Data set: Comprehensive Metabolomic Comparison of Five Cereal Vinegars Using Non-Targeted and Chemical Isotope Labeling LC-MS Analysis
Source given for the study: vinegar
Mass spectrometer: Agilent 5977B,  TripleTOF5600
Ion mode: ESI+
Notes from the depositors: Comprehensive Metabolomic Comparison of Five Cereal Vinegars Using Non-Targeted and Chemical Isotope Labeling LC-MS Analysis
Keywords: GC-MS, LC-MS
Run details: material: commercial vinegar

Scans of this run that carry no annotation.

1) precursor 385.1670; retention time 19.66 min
mass;intensity
55.057;9
107.082;3
134.988;10
163.052;15
211.035;4
213.033;4
227.033;14
239.071;19
241.051;63
279.103;33
297.089;21
331.148;8
349.161;22
367.158;34
385.167;100

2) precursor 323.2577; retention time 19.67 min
mass;intensity
55.055;67
69.077;100
95.085;29
110.980;95
111.077;32

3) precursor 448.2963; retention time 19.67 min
mass;intensity
136.058;8
193.125;5
448.299;100

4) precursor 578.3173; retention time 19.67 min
mass;intensity
135.030;9
152.067;12
178.064;3
266.086;25
560.254;6
560.292;45
560.314;18
578.322;100

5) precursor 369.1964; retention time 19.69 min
mass;intensity
89.036;21
91.052;17
101.059;7
144.093;13
145.032;9
147.045;22
177.049;19
177.063;39
195.067;15
207.067;37
209.075;26
225.062;16
225.078;33
235.111;11
281.109;49
333.185;100
351.174;21

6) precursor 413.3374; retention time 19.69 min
mass;intensity
86.099;31
139.110;16
257.183;11
301.143;53
353.239;25
367.168;26
375.217;20
377.322;26
395.283;13
395.309;27
395.325;100
396.226;13
413.332;34

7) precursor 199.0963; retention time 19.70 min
mass;intensity
55.057;6
57.036;1
57.075;6
68.028;6
69.076;2
142.021;12
143.032;19
152.989;4
157.896;8
171.082;9
181.067;8
199.096;100

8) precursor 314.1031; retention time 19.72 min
mass;intensity
68.064;11
72.938;3
73.052;6
81.076;3
91.057;3
95.088;6
115.058;16
119.079;29
141.070;100
151.050;12
169.061;83
197.056;16
197.065;9
228.104;5
265.025;8
281.059;5
296.097;22

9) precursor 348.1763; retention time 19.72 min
mass;intensity
55.060;9
67.057;12
69.073;14
79.055;19
81.071;4
93.071;16
95.084;23
98.983;2
109.101;5
111.122;7
121.100;10
124.989;8
135.116;4
139.111;8
147.118;6
181.132;3
217.046;14
221.152;11
234.087;14
241.199;4
244.081;11
246.099;6
247.099;15
277.209;100
295.224;28
302.176;4
312.228;4
330.183;17
348.174;20

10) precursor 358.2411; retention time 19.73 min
mass;intensity
57.074;7
72.084;17
72.940;3
86.097;12
87.045;3
95.085;6
115.036;18
152.062;30
161.135;4
165.071;17
183.074;18
211.019;5
238.101;5
341.086;100

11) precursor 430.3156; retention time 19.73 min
mass;intensity
105.072;21
116.073;22
129.060;46
158.120;26
348.190;38
384.167;100
384.178;80
430.318;85

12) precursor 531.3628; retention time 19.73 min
mass;intensity
70.066;7
191.143;8
316.259;14
334.274;11
363.302;75
364.292;4
381.315;100
413.188;8
